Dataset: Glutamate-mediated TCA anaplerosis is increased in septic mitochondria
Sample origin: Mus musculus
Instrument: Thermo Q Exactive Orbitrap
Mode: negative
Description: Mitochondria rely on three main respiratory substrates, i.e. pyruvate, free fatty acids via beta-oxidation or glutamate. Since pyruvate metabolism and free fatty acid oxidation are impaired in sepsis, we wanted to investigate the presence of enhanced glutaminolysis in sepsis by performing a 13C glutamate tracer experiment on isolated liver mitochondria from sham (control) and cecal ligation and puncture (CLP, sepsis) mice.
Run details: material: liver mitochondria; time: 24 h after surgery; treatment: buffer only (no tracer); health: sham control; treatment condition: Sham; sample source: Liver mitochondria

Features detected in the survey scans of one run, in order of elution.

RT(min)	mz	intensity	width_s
3.48	142.021	2.1e5	66
3.50	202.988	2.0e5	41
3.51	217.004	1.2e6	92
3.51	134.048	8.6e5	106
3.51	201.026	3.8e5	105
3.51	214.182	2.3e5	128
3.54	99.009	2.8e5	11
3.54	322.188	2.4e5	84
3.54	174.114	2.0e5	91
3.59	326.112	2.2e5	62
3.60	141.017	4.6e6	13
3.60	217.004	1.1e6	8
3.60	127.002	7.8e5	40
3.60	114.056	6.2e5	113
3.60	116.929	2.0e5	71
3.62	244.131	3.6e5	9
3.63	209.063	1.1e6	2
3.63	103.040	7.1e5	89
3.63	372.072	2.3e5	34
3.64	79.957	1.3e6	3
3.64	156.103	9.5e5	118
3.64	140.108	7.6e5	115
3.64	276.053	5.1e5	22
3.65	475.164	2.2e5	28
3.66	79.957	3.5e6	2
3.66	209.063	2.7e6	23
3.67	102.976	1.9e6	10
3.68	670.174	3.0e5	9
3.69	208.060	2.7e6	5
3.70	208.058	8.0e5	10
3.71	105.038	4.6e5	5
3.73	156.103	8.7e5	3
3.73	208.077	6.7e5	2
3.73	114.056	4.5e5	3
3.73	208.034	1.9e5	11
3.74	207.985	4.0e5	3
3.74	366.055	2.0e5	14
3.76	210.069	4.4e6	7
3.76	140.108	6.4e5	2
3.76	148.041	6.9e5	5
3.77	93.973	4.4e5	5
3.78	307.991	4.1e5	34
3.79	292.043	3.9e5	18
3.80	208.049	4.3e5	4
3.82	417.124	2.4e5	11
3.82	208.109	1.9e5	2
3.84	209.066	3.1e6	12
3.84	208.474	2.0e5	9
3.85	156.013	8.0e5	140
3.85	206.050	6.0e5	10
3.85	212.065	3.6e5	21
3.85	208.029	2.0e5	25
3.86	148.041	7.7e5	15
3.88	208.943	2.2e5	5
3.89	441.116	4.1e5	36
3.89	81.953	3.7e5	10
3.90	93.973	6.3e5	10
3.91	547.294	7.6e5	27
3.91	420.138	6.8e5	11
3.91	214.071	3.2e5	125
3.92	140.108	7.4e5	18
3.92	417.125	3.1e5	25
3.92	211.058	2.2e5	9
3.94	206.050	8.8e5	6
3.94	440.124	6.8e5	37
3.94	208.083	5.2e5	4
3.95	546.291	2.6e6	29
3.95	114.056	6.8e5	19
3.95	208.095	4.1e5	12
3.95	208.089	4.0e5	6
3.95	208.042	3.8e5	5
3.95	208.039	3.5e5	11
3.95	208.108	2.8e5	8
3.95	207.660	2.5e5	3
3.95	208.474	2.1e5	10
3.95	201.026	2.0e5	3
3.95	211.058	1.9e5	7
3.96	548.286	2.8e5	22
3.96	80.965	2.7e5	15
3.96	330.062	2.2e5	9
3.97	222.045	6.8e5	22
3.97	238.040	2.2e5	18
3.97	211.064	2.9e6	25
3.97	93.973	6.3e5	8
3.99	207.193	2.4e5	21
4.00	419.143	8.6e5	26
4.00	81.953	4.0e5	10
4.00	208.943	2.7e5	7
4.01	455.095	2.0e5	36
4.02	226.055	3.2e5	155
4.03	207.659	2.6e5	6
4.03	208.474	2.1e5	8
4.04	207.194	2.5e5	15
4.07	105.038	6.0e5	19
4.07	93.973	4.5e5	4
4.08	207.988	2.9e5	10
4.09	208.053	3.0e5	6
4.12	208.061	3.9e6	6
4.12	148.041	7.7e5	6
4.12	156.013	6.9e5	5
4.13	141.017	1.7e6	5
4.13	102.976	1.5e6	9
4.13	140.108	7.4e5	5
4.13	105.038	5.7e5	3
4.13	127.015	5.4e5	26
4.13	103.040	5.1e5	3
4.13	89.025	4.7e5	3
4.13	146.025	4.1e5	14
4.13	87.009	2.8e5	12
4.13	201.026	2.0e5	11
4.15	439.121	4.2e6	37
4.15	94.030	6.0e5	25
4.15	79.957	5.9e5	3
4.16	208.040	2.0e5	9
4.17	101.025	7.0e5	32
4.17	103.040	5.2e5	2
4.18	290.069	3.0e6	20
4.18	156.103	1.0e6	25
4.18	156.013	7.6e5	5
4.18	159.103	7.1e5	10
4.19	670.174	4.0e5	10
4.19	618.348	2.8e5	36
4.20	141.017	2.2e6	2
4.20	134.048	5.7e5	6
4.20	122.025	5.2e5	3
4.20	426.193	2.3e5	8
4.20	121.030	6.4e5	9
4.24	475.164	3.5e5	11
4.25	290.069	3.3e6	13
4.26	141.017	3.8e6	7
4.26	372.072	4.5e5	13
4.26	267.074	4.3e5	11
4.27	276.053	8.0e5	14
4.28	217.120	9.4e5	11
4.29	341.110	1.6e6	29
4.29	401.132	6.1e5	55
4.29	266.025	2.3e5	12
4.30	141.017	4.6e6	3
4.31	113.025	2.6e5	43
4.38	267.100	3.7e5	13
4.39	221.068	2.3e5	137
4.50	127.015	9.7e5	32
4.50	180.088	3.1e5	69
4.50	119.035	1.9e5	23
4.60	258.147	2.1e6	20
4.66	113.025	2.5e5	52
4.70	157.124	2.5e5	270
4.76	267.147	2.8e5	11
4.85	122.025	9.0e5	46
4.92	119.035	2.2e5	5
4.93	308.126	3.6e5	20
4.98	249.092	4.0e5	12
5.02	219.082	4.8e5	16
5.03	148.041	9.8e5	166
5.03	156.013	8.8e5	111
5.03	267.100	2.5e5	15
5.07	262.088	2.1e5	18
5.11	237.089	3.6e5	14
5.16	132.013	2.3e6	2
5.17	281.115	1.0e6	15
5.17	214.016	7.0e5	15
5.18	251.105	3.5e5	15
5.26	113.025	2.1e5	11
5.28	269.113	4.0e5	12
5.33	187.109	3.7e6	12
5.33	232.139	5.1e5	15
5.36	313.139	3.7e5	15
5.36	143.119	2.3e5	12
5.37	231.136	4.6e6	15
5.37	283.129	8.0e5	11
5.37	157.135	2.4e5	11
5.38	258.147	1.5e6	11
5.38	218.124	2.8e5	11
5.38	300.194	2.1e5	9
5.39	299.124	4.3e5	12
5.41	217.120	2.8e6	11
5.41	113.025	2.1e5	4
5.45	249.979	2.5e5	210
5.47	181.010	3.5e5	203
5.51	164.072	3.6e6	19
5.57	113.025	2.3e5	8
5.58	208.066	2.7e6	4
5.62	246.076	3.8e6	5
5.62	165.076	2.1e6	5
5.62	147.046	1.2e6	4
5.62	232.060	6.7e5	5
5.62	322.062	3.1e5	7
5.62	113.025	2.4e5	4
5.62	347.272	2.4e5	5
5.63	351.134	7.3e5	4
5.63	431.170	5.2e5	5
5.63	328.079	5.0e5	7
5.63	222.031	2.0e5	5
5.65	208.066	2.6e6	18
5.65	203.068	8.9e5	9
5.65	213.125	2.0e5	47
5.66	315.169	1.9e5	7
5.73	244.131	2.1e6	12
5.73	140.109	1.4e6	102
5.74	326.134	2.7e5	12
5.74	227.141	2.1e5	9
5.81	127.015	1.1e6	73
5.81	119.035	2.6e5	23
5.82	130.088	2.1e5	54
5.83	231.136	1.9e6	10
5.83	187.109	3.4e5	11
5.83	313.139	2.7e5	10
5.83	151.063	2.1e5	11
5.87	297.144	2.4e5	17
5.88	216.144	2.5e5	19
5.90	217.084	2.0e6	8
5.90	203.068	9.4e5	7
5.90	239.066	3.1e5	8
5.91	215.141	2.3e6	19
5.91	119.035	2.3e5	3
5.92	208.066	2.1e6	4
5.93	151.063	2.7e5	2
6.03	146.046	4.0e6	3
6.04	119.035	2.5e5	8
6.05	179.074	2.5e6	6
6.05	112.098	1.8e6	7
6.05	138.075	1.1e6	6
6.05	219.063	9.0e5	7
6.05	139.081	8.9e5	6
6.05	233.079	8.5e5	8
6.05	261.077	7.4e5	6
6.05	239.095	7.2e5	7
6.05	156.088	3.6e5	6
6.05	178.067	3.4e5	7
6.05	255.060	2.3e5	7
6.06	156.085	1.8e6	7
6.06	337.173	3.3e5	4
6.06	137.068	3.1e5	6
6.07	155.079	3.4e5	6
6.07	348.109	2.7e5	5
6.07	111.092	2.5e5	6
6.08	128.036	2.8e6	4
6.09	326.127	7.0e5	5
6.09	106.070	2.3e5	6
6.10	151.063	3.2e6	7
6.10	102.056	1.4e6	7
6.10	173.045	6.4e5	9
6.10	133.052	5.9e5	8
6.10	233.067	2.0e5	8
6.11	168.028	3.4e6	8
6.11	228.050	8.6e5	9
6.11	315.082	7.9e5	5
6.11	337.064	3.8e5	5
6.11	320.099	3.4e5	5
6.11	255.049	1.9e5	10
6.12	250.032	9.6e5	10
6.13	244.015	2.5e5	10
6.16	274.106	1.5e6	8
6.16	259.131	4.4e5	8
6.17	156.103	1.7e6	137
6.17	278.116	4.3e5	12
6.24	119.035	2.4e5	5
6.28	260.090	3.1e6	10
6.28	134.048	2.7e6	59
6.29	208.066	1.6e6	92
6.29	282.072	5.4e5	10
6.30	383.116	4.7e5	19
6.32	203.068	5.3e5	8
6.33	185.057	5.1e5	8
6.33	225.050	4.7e5	8
6.35	119.035	2.5e5	4
6.37	371.195	7.2e5	10
6.38	122.025	1.1e6	87
6.38	151.063	1.9e5	10
6.39	229.084	2.8e5	7
6.43	243.100	4.0e5	8
6.44	127.015	1.2e6	35
6.46	132.031	3.2e6	9
6.48	233.079	1.3e6	9
6.48	119.035	3.2e5	7
6.49	134.048	3.1e6	2
6.50	212.076	4.7e6	79
6.53	134.048	2.8e6	3
6.53	214.034	3.8e5	22
6.54	132.031	4.0e6	6
6.56	236.016	8.0e5	22
6.56	119.035	2.6e5	2
6.57	132.031	4.2e6	5
6.57	247.095	1.4e6	10
6.59	274.106	6.4e5	10
6.59	88.041	2.6e5	22
6.67	134.048	3.7e6	8
6.67	156.103	1.6e6	140
6.67	299.007	4.9e5	35
6.67	211.034	3.7e5	13
6.67	171.042	2.7e5	14
6.67	114.020	2.6e5	492
6.71	334.064	3.3e5	47
6.72	415.064	2.8e5	28
6.74	333.060	3.4e6	47
6.77	119.035	3.4e5	16
6.78	322.188	5.5e5	230
6.79	217.084	6.6e5	10
6.79	239.066	3.2e5	10
6.80	134.048	3.6e6	8
6.81	299.007	5.2e5	7
6.81	202.988	3.9e5	227
6.86	252.108	3.7e5	14
6.87	333.108	2.7e5	13
6.88	119.035	3.8e5	8
6.88	113.025	2.6e5	156
6.89	251.105	2.9e6	13
6.89	187.010	2.1e5	116
6.93	98.061	2.3e5	246
6.95	331.127	2.8e5	10
7.00	134.048	4.3e6	9
7.00	140.109	2.0e6	72
7.00	154.013	1.4e6	52
7.00	119.035	4.8e5	5
7.03	280.178	3.1e5	224
7.04	279.136	9.8e5	16
7.04	132.067	2.3e5	249
7.05	247.095	6.6e5	10
7.05	241.013	4.2e5	51
7.05	269.077	2.1e5	10
7.06	258.039	3.5e5	30
7.07	127.002	1.9e6	249
7.09	134.048	4.2e6	4
7.09	292.131	3.5e6	13
7.09	374.135	2.7e5	13
7.12	502.192	2.4e5	13
7.13	134.048	4.9e6	7
7.17	221.094	4.0e5	14
7.18	248.117	2.0e5	15
7.22	120.997	2.2e5	13
7.23	224.061	2.3e6	17
7.23	140.109	1.9e6	106
7.23	247.113	1.9e6	15
7.23	262.167	5.7e5	234
7.23	298.144	2.1e5	144
7.27	185.057	1.9e5	24
7.30	193.036	2.8e5	49
7.32	225.050	2.8e5	15
7.39	372.190	1.4e6	8
7.39	425.082	5.1e5	20
7.40	206.050	7.2e5	33
7.41	119.035	3.6e5	7
7.43	299.007	7.0e5	38
7.51	299.007	7.1e5	4
7.51	119.035	3.9e5	7
7.51	315.101	2.0e5	11
7.52	233.097	1.4e6	12
7.52	155.119	4.6e5	12
7.52	209.005	2.4e5	136
7.60	119.035	4.3e5	4
7.61	299.007	7.6e5	2
7.61	573.230	3.2e5	11
7.62	258.147	2.5e5	12
7.65	274.106	4.6e5	13
7.68	445.055	5.7e5	12
7.68	291.009	2.4e5	133
7.71	103.040	3.3e6	58
7.71	299.007	7.6e5	3
7.71	119.035	4.4e5	9
7.73	195.052	1.8e6	36
7.77	299.007	8.1e5	4
7.82	201.026	3.2e6	73
7.82	119.035	5.1e5	4
7.82	171.028	4.6e5	116
7.83	212.076	3.0e6	4
7.85	288.158	2.2e5	13
7.85	174.993	1.9e5	141
7.86	103.040	4.3e6	14
7.86	127.015	1.9e6	104
7.86	121.030	1.3e6	355
7.86	94.030	1.3e6	296
7.86	119.035	5.2e5	18
7.86	118.030	4.7e5	261
7.86	116.973	4.4e5	84
7.86	99.009	4.1e5	267
7.86	95.025	2.4e5	191
7.87	142.021	8.5e5	119
7.87	187.042	2.7e5	92
7.87	151.063	2.5e5	70
7.87	158.119	2.0e5	131
7.88	201.026	3.3e6	4
7.88	212.076	2.9e6	10
7.88	195.052	1.8e6	15
7.88	203.024	4.9e5	106
7.91	221.094	2.9e6	2
7.91	317.113	6.4e5	10
7.91	538.190	4.4e5	14
7.92	516.208	1.9e6	12
7.92	299.007	8.9e5	21
7.96	303.097	6.4e5	9
7.96	325.018	2.7e5	77
7.97	305.024	1.2e6	107
8.00	451.269	3.0e5	9
8.01	387.028	4.8e5	79
8.02	201.026	3.4e6	9
8.02	251.105	1.4e6	9
8.03	292.131	1.4e6	8
8.03	287.995	2.4e5	112
8.05	278.116	8.8e5	8
8.05	134.044	4.0e5	9
